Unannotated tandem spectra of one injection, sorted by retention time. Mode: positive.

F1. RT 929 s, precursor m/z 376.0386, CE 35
mz	rel. int.
307.970	100.0

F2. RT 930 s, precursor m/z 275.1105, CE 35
mz	rel. int.
139.116	4.7
153.033	4.8
185.118	100.0
215.083	4.6
224.994	7.8
229.189	18.8
243.308	6.0
247.207	12.5
257.211	37.5
266.166	30.6

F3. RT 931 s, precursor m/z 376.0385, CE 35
mz	rel. int.
307.971	100.0

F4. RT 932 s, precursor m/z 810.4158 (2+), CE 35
mz	rel. int.
666.125	14.6
679.870	36.4
680.487	26.2
722.625	14.6
736.579	100.0
737.462	8.7
788.099	16.9
1164.514	16.8
1165.517	9.2
1221.530	8.0

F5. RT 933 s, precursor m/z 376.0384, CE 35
mz	rel. int.
307.980	100.0

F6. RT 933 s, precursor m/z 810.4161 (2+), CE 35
mz	rel. int.
666.016	13.9
679.786	30.9
680.470	24.9
722.382	8.2
736.579	100.0
737.407	11.3
788.127	19.0
793.135	8.1
1164.596	16.5
1165.596	10.5

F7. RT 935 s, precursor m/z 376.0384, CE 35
mz	rel. int.
307.994	100.0

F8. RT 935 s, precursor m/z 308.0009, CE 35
mz	rel. int.
111.108	12.5
175.032	8.8
201.990	29.4
209.129	8.5
244.046	88.8
245.072	13.2
255.022	10.1
265.936	52.1
273.077	19.7
279.964	100.0

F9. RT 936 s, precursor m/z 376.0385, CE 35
mz	rel. int.
307.965	100.0

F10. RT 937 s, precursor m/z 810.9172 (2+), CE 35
mz	rel. int.
666.132	16.7
679.807	30.4
680.490	26.6
722.590	13.4
736.559	100.0
737.465	8.4
788.114	18.8
1065.460	7.9
1164.538	18.1
1165.546	9.1

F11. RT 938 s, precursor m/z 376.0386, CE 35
mz	rel. int.
307.968	100.0

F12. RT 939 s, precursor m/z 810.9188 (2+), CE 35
mz	rel. int.
665.816	8.4
666.455	7.3
679.797	28.2
680.490	23.5
723.116	7.8
736.561	100.0
788.077	17.5
1065.453	7.8
1164.522	18.2
1165.526	8.8

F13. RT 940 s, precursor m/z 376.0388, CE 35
mz	rel. int.
307.974	100.0

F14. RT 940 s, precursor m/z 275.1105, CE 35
mz	rel. int.
108.903	4.1
113.118	9.3
130.047	4.1
184.987	100.0
215.117	6.0
229.107	5.4
230.291	7.0
247.045	5.6
257.162	7.7
265.996	32.3

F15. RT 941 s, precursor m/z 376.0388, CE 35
mz	rel. int.
307.958	100.0

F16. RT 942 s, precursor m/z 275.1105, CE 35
mz	rel. int.
113.004	8.2
185.112	100.0
216.949	4.2
229.087	12.8
247.117	7.0
251.991	6.5
257.031	17.6
266.269	19.5

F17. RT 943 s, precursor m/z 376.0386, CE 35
mz	rel. int.
307.965	100.0

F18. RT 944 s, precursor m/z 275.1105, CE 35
mz	rel. int.
113.100	8.1
146.960	4.0
185.124	100.0
229.155	22.8
234.065	4.5
245.150	9.3
247.163	4.9
251.195	6.0
252.111	5.6
257.127	20.1

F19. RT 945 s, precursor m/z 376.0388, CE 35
mz	rel. int.
307.971	100.0

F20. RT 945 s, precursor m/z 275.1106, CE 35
mz	rel. int.
113.021	4.3
171.170	4.9
185.030	100.0
229.073	16.0
230.036	3.3
231.056	6.9
239.215	7.6
247.186	3.6
257.140	33.9
258.170	11.8

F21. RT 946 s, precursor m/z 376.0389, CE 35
mz	rel. int.
307.976	100.0

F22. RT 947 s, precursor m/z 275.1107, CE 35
mz	rel. int.
113.132	12.9
170.978	22.3
185.001	100.0
202.893	7.1
215.180	11.2
219.123	7.3
229.152	13.1
251.920	9.9
257.166	20.0
266.175	8.1

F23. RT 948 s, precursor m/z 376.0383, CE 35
mz	rel. int.
307.972	100.0

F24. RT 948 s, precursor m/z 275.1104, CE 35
mz	rel. int.
171.122	17.2
185.114	100.0
196.859	6.8
228.932	18.2
230.219	6.9
233.046	9.1
247.087	8.6
251.847	9.5
257.114	27.5
266.145	9.3

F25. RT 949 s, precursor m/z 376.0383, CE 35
mz	rel. int.
307.983	100.0

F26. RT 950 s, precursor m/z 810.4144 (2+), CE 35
mz	rel. int.
665.806	8.3
666.476	8.1
679.808	28.4
680.465	25.5
736.579	100.0
788.084	15.5
1065.404	7.4
1164.521	17.1
1165.561	9.2
1221.559	8.0

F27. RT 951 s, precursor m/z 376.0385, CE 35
mz	rel. int.
307.963	100.0

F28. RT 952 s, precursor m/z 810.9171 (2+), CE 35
mz	rel. int.
666.114	24.3
679.861	56.2
680.500	36.6
722.694	25.9
736.365	100.0
737.014	75.0
788.149	31.3
1164.490	28.4
1165.505	15.0
1221.509	12.9

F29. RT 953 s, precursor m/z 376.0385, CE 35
mz	rel. int.
307.964	100.0

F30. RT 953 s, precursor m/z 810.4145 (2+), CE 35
mz	rel. int.
665.860	12.6
680.063	81.4
722.623	20.4
736.387	100.0
736.994	71.3
787.888	17.2
788.492	15.5
1065.499	13.6
1164.512	27.4
1165.559	14.6

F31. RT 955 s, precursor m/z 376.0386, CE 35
mz	rel. int.
307.948	100.0

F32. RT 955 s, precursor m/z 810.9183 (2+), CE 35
mz	rel. int.
666.532	9.4
680.016	52.0
722.617	14.4
736.585	100.0
737.445	7.9
788.109	19.0
793.583	8.2
1065.478	8.1
1164.546	17.5
1165.531	9.0

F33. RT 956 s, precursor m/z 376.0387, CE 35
mz	rel. int.
307.979	100.0

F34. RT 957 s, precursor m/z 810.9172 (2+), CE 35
mz	rel. int.
666.072	14.3
680.045	47.8
722.710	14.1
736.582	100.0
788.160	16.6
793.158	7.2
1065.507	7.3
1164.527	17.5
1165.521	9.3
1221.569	7.7

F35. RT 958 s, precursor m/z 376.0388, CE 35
mz	rel. int.
307.983	100.0

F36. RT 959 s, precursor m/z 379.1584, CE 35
mz	rel. int.
217.130	100.0
218.147	3.4
309.997	8.9
310.969	28.5

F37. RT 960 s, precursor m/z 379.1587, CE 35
mz	rel. int.
217.129	100.0
218.125	3.9
310.014	8.5
310.979	27.8

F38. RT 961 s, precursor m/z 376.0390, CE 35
mz	rel. int.
307.982	100.0

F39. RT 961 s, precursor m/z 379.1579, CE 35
mz	rel. int.
217.105	100.0
218.210	4.3
310.000	9.3
310.982	27.7

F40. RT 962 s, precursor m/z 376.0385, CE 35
mz	rel. int.
307.959	100.0

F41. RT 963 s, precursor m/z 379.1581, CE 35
mz	rel. int.
217.092	100.0
218.138	4.3
310.072	8.9
310.982	25.7

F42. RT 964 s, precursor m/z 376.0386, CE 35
mz	rel. int.
307.967	100.0

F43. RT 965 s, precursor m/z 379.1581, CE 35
mz	rel. int.
217.095	100.0
218.121	3.1
310.028	10.3
311.050	29.7

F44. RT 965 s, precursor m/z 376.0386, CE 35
mz	rel. int.
307.987	100.0

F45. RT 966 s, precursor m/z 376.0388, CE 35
mz	rel. int.
307.943	100.0

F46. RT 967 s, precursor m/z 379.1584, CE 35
mz	rel. int.
217.098	100.0
309.983	11.6
310.974	34.4

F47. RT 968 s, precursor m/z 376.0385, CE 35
mz	rel. int.
307.975	100.0

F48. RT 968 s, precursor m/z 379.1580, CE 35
mz	rel. int.
217.115	100.0
218.212	3.8
309.958	13.7
310.972	36.6

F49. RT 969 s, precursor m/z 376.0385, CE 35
mz	rel. int.
307.957	100.0

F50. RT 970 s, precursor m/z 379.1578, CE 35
mz	rel. int.
217.121	100.0
218.139	4.1
310.026	11.2
311.003	32.4

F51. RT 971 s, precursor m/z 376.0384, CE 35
mz	rel. int.
307.946	100.0

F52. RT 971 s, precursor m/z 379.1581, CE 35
mz	rel. int.
217.115	100.0
218.236	4.0
310.054	8.6
310.971	23.6

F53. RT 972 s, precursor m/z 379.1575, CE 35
mz	rel. int.
217.142	100.0
218.222	3.6
310.048	7.2
311.052	19.0

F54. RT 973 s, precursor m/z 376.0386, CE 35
mz	rel. int.
307.996	100.0

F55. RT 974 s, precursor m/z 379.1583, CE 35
mz	rel. int.
217.096	100.0
218.203	3.7
310.002	4.4
310.958	14.6

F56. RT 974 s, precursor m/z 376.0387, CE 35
mz	rel. int.
307.972	100.0

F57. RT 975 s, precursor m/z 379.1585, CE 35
mz	rel. int.
217.111	100.0
218.123	3.6
309.955	5.0
310.965	17.3

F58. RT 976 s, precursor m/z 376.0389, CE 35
mz	rel. int.
307.972	100.0

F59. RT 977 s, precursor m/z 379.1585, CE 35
mz	rel. int.
217.121	100.0
218.223	3.7
309.981	3.8
311.043	16.7

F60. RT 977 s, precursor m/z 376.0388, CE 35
mz	rel. int.
307.970	100.0

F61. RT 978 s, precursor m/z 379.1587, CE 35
mz	rel. int.
217.110	100.0
218.203	4.7
309.962	5.3
311.060	16.9

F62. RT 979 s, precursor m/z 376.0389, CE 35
mz	rel. int.
307.929	100.0

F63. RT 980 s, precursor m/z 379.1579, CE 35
mz	rel. int.
217.090	100.0
218.220	4.0
309.979	7.4
310.990	22.9

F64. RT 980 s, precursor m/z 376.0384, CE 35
mz	rel. int.
307.949	100.0

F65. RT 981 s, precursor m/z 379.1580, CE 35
mz	rel. int.
217.129	100.0
218.194	3.0
309.998	9.4
311.082	31.8

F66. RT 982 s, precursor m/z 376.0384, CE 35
mz	rel. int.
307.998	100.0

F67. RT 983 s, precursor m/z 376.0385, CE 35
mz	rel. int.
307.990	100.0

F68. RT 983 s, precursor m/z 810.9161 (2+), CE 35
mz	rel. int.
666.161	14.2
679.809	29.3
680.442	25.4
722.358	8.6
723.016	8.0
736.572	100.0
788.099	17.6
1065.491	9.1
1164.548	15.9
1165.530	10.0

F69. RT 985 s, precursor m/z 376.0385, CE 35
mz	rel. int.
307.986	100.0

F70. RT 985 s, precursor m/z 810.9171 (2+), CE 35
mz	rel. int.
666.070	16.2
679.833	35.4
680.514	21.9
722.624	13.6
736.572	100.0
737.426	10.5
788.170	17.3
1164.507	17.0
1165.565	10.6
1221.559	8.4

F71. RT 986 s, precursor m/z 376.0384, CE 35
mz	rel. int.
307.984	100.0

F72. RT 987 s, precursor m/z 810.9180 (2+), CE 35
mz	rel. int.
665.854	8.8
680.072	52.0
722.636	13.6
736.574	100.0
737.426	10.3
788.097	17.8
793.192	9.6
1164.526	17.3
1165.520	9.5
1221.571	7.4

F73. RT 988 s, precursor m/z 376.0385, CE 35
mz	rel. int.
307.955	100.0

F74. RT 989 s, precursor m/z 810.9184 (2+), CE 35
mz	rel. int.
666.084	24.9
680.078	83.2
722.639	23.7
736.401	100.0
737.015	73.4
787.931	17.0
788.628	13.9
793.157	15.6
1164.536	27.6
1165.584	15.1

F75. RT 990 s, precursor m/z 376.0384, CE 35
mz	rel. int.
307.987	100.0

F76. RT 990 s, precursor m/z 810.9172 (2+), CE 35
mz	rel. int.
666.037	27.7
679.868	65.4
680.506	47.0
722.666	27.0
736.324	95.3
736.982	100.0
787.823	15.9
788.577	21.2
1164.498	32.8
1165.531	20.2

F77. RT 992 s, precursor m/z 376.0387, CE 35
mz	rel. int.
307.981	100.0

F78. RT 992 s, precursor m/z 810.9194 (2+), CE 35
mz	rel. int.
679.804	28.4
680.454	27.5
722.635	14.0
736.564	100.0
737.424	10.6
788.115	15.9
793.148	7.8
1065.483	8.2
1164.518	17.0
1165.555	8.7

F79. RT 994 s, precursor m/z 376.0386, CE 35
mz	rel. int.
307.982	100.0

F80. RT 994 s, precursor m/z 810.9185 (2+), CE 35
mz	rel. int.
666.065	14.6
680.061	48.4
722.394	8.2
736.585	100.0
737.456	7.3
788.138	18.6
793.198	8.2
1065.486	7.6
1164.477	17.9
1165.533	8.4

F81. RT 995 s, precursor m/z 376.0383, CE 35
mz	rel. int.
307.980	100.0

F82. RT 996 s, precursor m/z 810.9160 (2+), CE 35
mz	rel. int.
666.077	23.7
680.044	94.0
722.574	20.8
736.389	100.0
737.007	72.7
788.089	31.3
1065.514	16.5
1164.532	28.8
1165.510	16.1
1221.541	13.3

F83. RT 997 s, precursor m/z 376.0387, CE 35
mz	rel. int.
307.961	100.0

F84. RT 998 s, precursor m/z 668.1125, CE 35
mz	rel. int.
303.108	3.2
313.135	5.2
331.028	49.3
348.952	31.4
481.094	15.8
632.965	15.3
650.355	12.1
651.025	100.0

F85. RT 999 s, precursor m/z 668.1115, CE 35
mz	rel. int.
313.058	3.1
331.044	47.7
348.919	26.5
481.059	14.6
633.013	13.3
650.865	100.0

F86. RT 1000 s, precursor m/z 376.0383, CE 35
mz	rel. int.
307.975	100.0

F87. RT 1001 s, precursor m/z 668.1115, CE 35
mz	rel. int.
303.119	3.3
313.097	3.7
331.061	52.7
348.914	29.7
480.962	16.0
614.996	3.6
633.031	16.0
650.319	12.5
650.946	100.0

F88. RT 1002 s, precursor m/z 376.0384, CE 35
mz	rel. int.
307.994	100.0

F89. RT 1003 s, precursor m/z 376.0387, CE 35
mz	rel. int.
307.939	100.0

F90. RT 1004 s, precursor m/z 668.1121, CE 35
mz	rel. int.
313.127	3.7
331.035	51.0
348.907	27.2
481.036	15.6
614.986	3.1
631.218	3.0
632.960	18.8
650.869	100.0

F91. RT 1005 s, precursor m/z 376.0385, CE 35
mz	rel. int.
307.985	100.0

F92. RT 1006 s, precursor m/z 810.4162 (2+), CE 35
mz	rel. int.
666.117	15.1
680.131	52.2
722.451	10.3
736.588	100.0
737.450	8.3
787.915	10.4
788.520	8.7
1065.414	7.1
1164.503	16.6
1165.569	9.4

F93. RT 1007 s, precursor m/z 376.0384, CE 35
mz	rel. int.
307.970	100.0

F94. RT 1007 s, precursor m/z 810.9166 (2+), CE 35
mz	rel. int.
666.051	15.9
680.049	52.6
722.642	14.8
736.586	100.0
788.112	17.3
793.275	8.1
1065.459	7.7
1164.504	18.1
1165.575	8.4
1221.508	7.5

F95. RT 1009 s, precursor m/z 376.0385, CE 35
mz	rel. int.
307.976	100.0

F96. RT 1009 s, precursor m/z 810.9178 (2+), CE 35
mz	rel. int.
665.836	9.7
679.811	29.8
680.490	27.9
723.084	8.5
736.575	100.0
737.400	10.6
787.852	10.7
788.634	9.8
1164.523	16.6
1165.556	8.6

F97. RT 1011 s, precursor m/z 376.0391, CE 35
mz	rel. int.
307.989	100.0

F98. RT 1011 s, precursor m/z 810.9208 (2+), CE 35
mz	rel. int.
666.023	22.8
680.034	91.9
722.570	24.8
736.318	100.0
737.053	86.6
787.887	19.7
788.570	20.0
1065.492	13.4
1164.480	29.6
1165.496	17.6

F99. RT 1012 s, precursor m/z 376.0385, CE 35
mz	rel. int.
307.982	100.0

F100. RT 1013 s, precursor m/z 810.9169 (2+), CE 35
mz	rel. int.
665.852	13.6
679.855	53.6
680.505	42.8
722.613	22.9
736.390	100.0
737.005	75.5
788.128	32.0
1065.476	12.3
1164.546	32.8
1165.540	16.3

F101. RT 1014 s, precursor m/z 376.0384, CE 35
mz	rel. int.
307.943	100.0

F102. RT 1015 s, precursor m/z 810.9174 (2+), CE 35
mz	rel. int.
666.093	23.9
680.058	85.9
722.385	13.7
736.380	100.0
737.008	77.4
788.077	31.5
793.187	13.8
1164.490	26.7
1165.548	16.7
1221.560	13.5

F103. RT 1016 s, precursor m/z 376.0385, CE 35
mz	rel. int.
307.983	100.0

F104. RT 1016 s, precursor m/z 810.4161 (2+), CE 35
mz	rel. int.
666.105	16.2
679.785	31.9
680.477	26.7
736.540	100.0
737.411	12.2
787.861	8.9
788.490	10.4
1065.439	7.8
1164.501	17.1
1165.481	10.3

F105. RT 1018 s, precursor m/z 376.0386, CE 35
mz	rel. int.
307.975	100.0

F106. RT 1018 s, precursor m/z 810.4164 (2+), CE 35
mz	rel. int.
666.135	14.7
679.849	35.8
680.475	24.6
722.642	15.9
736.580	100.0
737.401	10.8
788.150	21.6
793.137	8.9
1164.490	18.2
1165.558	9.3

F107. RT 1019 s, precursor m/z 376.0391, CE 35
mz	rel. int.
307.992	100.0

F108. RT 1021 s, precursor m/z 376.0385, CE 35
mz	rel. int.
307.982	100.0

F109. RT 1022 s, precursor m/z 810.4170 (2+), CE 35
mz	rel. int.
666.101	12.4
680.040	52.2
722.631	12.4
736.577	100.0
737.445	8.2
788.121	15.4
793.564	7.4
1065.487	7.0
1164.501	17.1
1165.533	9.2

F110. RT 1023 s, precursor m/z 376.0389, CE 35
mz	rel. int.
307.980	100.0

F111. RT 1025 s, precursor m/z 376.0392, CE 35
mz	rel. int.
307.992	100.0

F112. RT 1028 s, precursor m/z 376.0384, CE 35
mz	rel. int.
307.994	100.0

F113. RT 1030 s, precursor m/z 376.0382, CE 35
mz	rel. int.
307.945	100.0

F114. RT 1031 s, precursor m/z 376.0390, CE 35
mz	rel. int.
308.006	100.0

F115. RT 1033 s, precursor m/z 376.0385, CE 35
mz	rel. int.
307.973	100.0

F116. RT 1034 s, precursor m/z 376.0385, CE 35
mz	rel. int.
307.954	100.0

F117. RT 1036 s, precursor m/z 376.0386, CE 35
mz	rel. int.
307.975	100.0

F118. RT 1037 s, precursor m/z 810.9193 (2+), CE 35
mz	rel. int.
666.040	14.8
680.064	57.7
722.606	13.6
736.552	100.0
737.394	11.3
788.057	17.0
793.080	7.7
1065.428	8.2
1164.456	17.0
1165.485	10.5

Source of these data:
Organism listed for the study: Eucalyptus camaldulensis
Acquired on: LTQ-FT (Thermo Fisher Scientific)
Run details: isolate: KDRI2022_SE32_EC0001; tissue: leaf; organism: Eucalyptus camaldulensis
Project: Eucalyptus camaldulensis leaf metabolite analysis
Accession: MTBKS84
